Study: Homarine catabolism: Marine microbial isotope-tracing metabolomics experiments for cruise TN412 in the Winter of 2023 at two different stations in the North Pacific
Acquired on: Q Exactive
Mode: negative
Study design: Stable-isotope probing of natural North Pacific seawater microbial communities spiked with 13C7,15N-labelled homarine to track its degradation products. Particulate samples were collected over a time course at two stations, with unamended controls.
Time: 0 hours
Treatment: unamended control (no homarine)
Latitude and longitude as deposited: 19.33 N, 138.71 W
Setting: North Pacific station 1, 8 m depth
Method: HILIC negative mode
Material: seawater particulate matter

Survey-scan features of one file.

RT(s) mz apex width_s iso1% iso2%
1419 93.019 5.6e4 20 - -
1420 195.052 7.8e4 41 - -
1420 61.027 6.5e4 27 - -
1421 248.922 8.2e4 17 - -
1421 322.919 4.9e4 19 - -
1423 138.019 9.1e4 29 - -
1423 268.919 7.8e4 10 - -
1423 66.017 5.8e4 16 - -
1423 277.918 5.3e4 13 - -
1424 172.976 1.6e5 34 - -
1424 107.037 5.7e4 11 - -
1424 146.046 5.5e4 18 - -
1424 179.046 4.7e4 17 - -
1425 85.003 2.4e5 26 - -
1425 61.018 1.0e5 10 - -
1425 142.061 7.3e4 39 - -
1426 94.992 4.6e5 70 - -
1427 126.038 5.6e4 40 - -
1427 140.034 5.4e4 45 - -
1428 100.003 2.5e5 29 - -
1428 170.056 8.9e4 41 - -
1428 99.027 7.2e4 36 - -
1428 223.083 6.3e4 40 - -
1428 152.082 5.6e4 13 - -
1428 83.000 5.5e4 32 - -
1428 88.039 5.1e4 40 - -
1428 233.068 5.0e4 30 - -
1428 248.079 4.7e4 14 - -
1428 183.067 4.5e4 26 - -
1429 61.987 5.3e5 4 - -
1429 238.949 1.3e5 18 - -
1429 112.051 9.2e4 19 - -
1429 154.025 7.2e4 43 - -
1429 304.921 6.9e4 20 - -
1429 64.018 6.6e4 18 - -
1429 108.008 5.8e4 15 - -
1429 128.046 5.7e4 39 - -
1430 123.019 3.6e5 39 - -
1430 123.067 4.8e4 5 - -
1431 292.906 1.2e5 12 - -
1431 259.920 9.3e4 13 - -
1431 407.869 8.4e4 7 - -
1431 129.055 5.6e4 36 - -
1432 345.888 1.3e5 14 - -
1432 325.891 1.0e5 11 - -
1432 239.923 7.1e4 13 - -
1432 63.999 6.9e4 171 - -
1433 398.870 9.7e4 14 - -
1433 88.003 8.5e4 24 - -
1433 230.068 7.0e4 23 - -
1433 431.856 6.1e4 7 - -
1434 91.021 1.6e5 41 - -
1434 123.038 1.2e5 22 - -
1434 103.003 4.6e4 23 - -
1434 100.039 2.2e5 46 - -
1434 102.019 1.8e5 30 - -
1434 451.853 1.1e5 8 - -
1434 504.835 1.1e5 6 - -
1434 590.803 1.0e5 9 - -
1434 151.025 8.1e4 7 - -
1434 142.025 5.9e4 15 - -
1434 109.014 5.2e4 4 - -
1435 71.013 1.3e5 24 - -
1435 537.820 1.0e5 4 - -
1435 89.023 7.2e4 35 - -
1435 557.816 6.7e4 7 - -
1435 120.027 5.2e4 24 - -
1436 206.937 1.0e5 12 - -
1436 78.918 8.2e4 8 - -
1436 102.055 8.2e4 34 - -
1436 158.975 7.5e4 9 - -
1436 174.030 6.1e4 37 - -
1436 120.971 5.8e4 26 - -
1437 61.001 4.7e5 26 - -
1437 114.985 1.4e5 10 - -
1437 112.998 8.6e4 8 - -
1437 108.027 8.2e4 7 - -
1438 182.955 2.3e5 13 - -
1438 156.942 2.2e5 20 - -
1438 365.884 9.8e4 10 - -
1439 124.039 8.6e4 37 - -
1440 291.895 1.6e5 11 - -
1440 80.013 6.6e4 10 - -
1441 150.030 5.3e5 46 - -
1441 146.035 4.1e5 105 - -
1441 161.046 4.1e5 46 - -
1441 84.019 3.1e5 53 - -
1441 135.030 2.9e5 37 - -
1441 181.958 2.4e5 16 - -
1441 205.073 2.0e5 62 - -
1441 112.003 1.9e5 21 - -
1441 153.030 1.8e5 33 - -
1441 151.062 1.8e5 33 - -
1441 168.041 1.7e5 45 - -
1441 222.915 1.7e5 12 - -
1441 69.016 1.7e5 10 - -
1441 124.014 1.5e5 21 - -
1441 116.034 1.4e5 33 - -
1441 221.068 1.1e5 6 - -
1441 96.044 9.9e4 6 - -
